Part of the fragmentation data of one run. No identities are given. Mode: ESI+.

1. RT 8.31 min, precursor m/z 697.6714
     Ion m/z       I(rel)
-------------------------
    694.9938          137
    694.4481          126
    399.2696          128
    385.2620          126
    361.3324          589
    360.3297          999
    358.3135          128
    341.3069          135
    322.2347          139
    309.1388          122
    308.0731          137
    307.2240          172
    298.3139          119
    114.1099          156

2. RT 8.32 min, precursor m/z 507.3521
     Ion m/z       I(rel)
-------------------------
    507.3517          999
    505.3401          328
    505.1301          149
    489.3370          126
    488.0927          126
    473.3057          158
    451.7948          142
    445.0307          126
    385.8283          144
    383.7838          135
    255.2375          158
    221.1403          142
    219.1395          147
    100.9992          126

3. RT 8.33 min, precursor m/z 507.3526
     Ion m/z       I(rel)
-------------------------
    507.3540          999
    505.3335          370
    504.3392          142
    461.1776          117
    460.1690          126
    422.1831          105
    400.2717          110
    381.9547          112
    351.2331          150
    183.9319          106
    155.1095          108
    149.0999          105
    135.9649          119
    113.0966          105

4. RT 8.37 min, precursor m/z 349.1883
     Ion m/z       I(rel)
-------------------------
    349.1916          999
    347.2337           88
    347.1621           70
    332.2912           60
    326.7491           63
    305.2808           61
    304.2663          111
    300.9649           56
    249.1039           54
    243.0945           52
    237.8666           52
    233.2298           67
    213.1771           55
    148.1227           52

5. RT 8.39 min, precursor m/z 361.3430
     Ion m/z       I(rel)
-------------------------
    359.1988          760
    341.3091          805
    333.2345          790
    317.2414          805
    290.1499          835
    273.0365          865
    270.2534          879
    268.2772          850
    267.2847          999
    257.1763          879
    217.1068          969
    174.0053          969
    149.0295          894
     96.0755          879

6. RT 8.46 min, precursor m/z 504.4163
     Ion m/z       I(rel)
-------------------------
    504.4223          999
    502.4827          565
    502.4080          961
    501.3896          575
    501.3419          707
    489.3773          622
    487.3837          782
    475.4240          716
    465.4030          669
    339.6517          594
    287.2604          594
    207.1122          575
    205.1291          565
    193.0628          594

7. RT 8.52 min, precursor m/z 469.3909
     Ion m/z       I(rel)
-------------------------
    469.3952          999
    466.3475          264
    430.4127          247
    426.7357          361
    411.2452          247
    410.3059          251
    404.2289          247
    391.9077          276
    384.7430          251
    247.1364          247
    184.8961          264
    172.1194          808
    165.0969          259
    116.0551          655

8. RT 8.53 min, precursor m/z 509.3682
     Ion m/z       I(rel)
-------------------------
    509.3664          999
    507.4402           84
    507.4141          145
    507.3517          366
    471.1126          126
    413.2694          104
    409.2349           95
    407.3179           85
    371.1635           87
    362.1981           84
    336.7109           88
    313.1277           81
    188.1067          112
    105.0772           92

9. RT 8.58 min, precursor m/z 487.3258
     Ion m/z       I(rel)
-------------------------
    487.3244          999
    485.4092          149
    484.3751          120
    443.3916          132
    401.1556          122
    303.2327          116
    233.0840          114
    210.1215          147
    207.1062          442
    166.0951          130
    165.0956          118
    137.0990          114
    131.0881          132
    119.0880          132

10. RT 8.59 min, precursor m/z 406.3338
     Ion m/z       I(rel)
-------------------------
    406.3351          999
    404.7065          273
    391.3487           82
    354.1466           96
    279.1770           85
    266.1816           82
    253.1636           85
    228.1907           84
    221.1776          155
    189.1474           81
    181.9143           85
    172.1162           82
    135.1174           80
    132.9024          105

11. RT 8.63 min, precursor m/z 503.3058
     Ion m/z       I(rel)
-------------------------
    501.3481          605
    501.2644          605
    487.7324          616
    487.4001          848
    485.3633          999
    461.2502          736
    424.3191          605
    340.1944          646
    283.2796          605
    233.1113          706
    217.0850          616
    207.1056          646
    136.0670          636
    107.0519          595

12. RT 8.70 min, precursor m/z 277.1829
     Ion m/z       I(rel)
-------------------------
    277.1815          999
    275.2627           89
    275.2037           93
    275.1706          122
    275.1109          128
    274.2044          101
    254.0695          117
    247.9876          117
    236.0525          111
    215.2119          115
    206.7761          122
    192.1849          119
    181.0917          119
    107.9669          113

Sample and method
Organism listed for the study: Homo sapiens
MS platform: maXis
Data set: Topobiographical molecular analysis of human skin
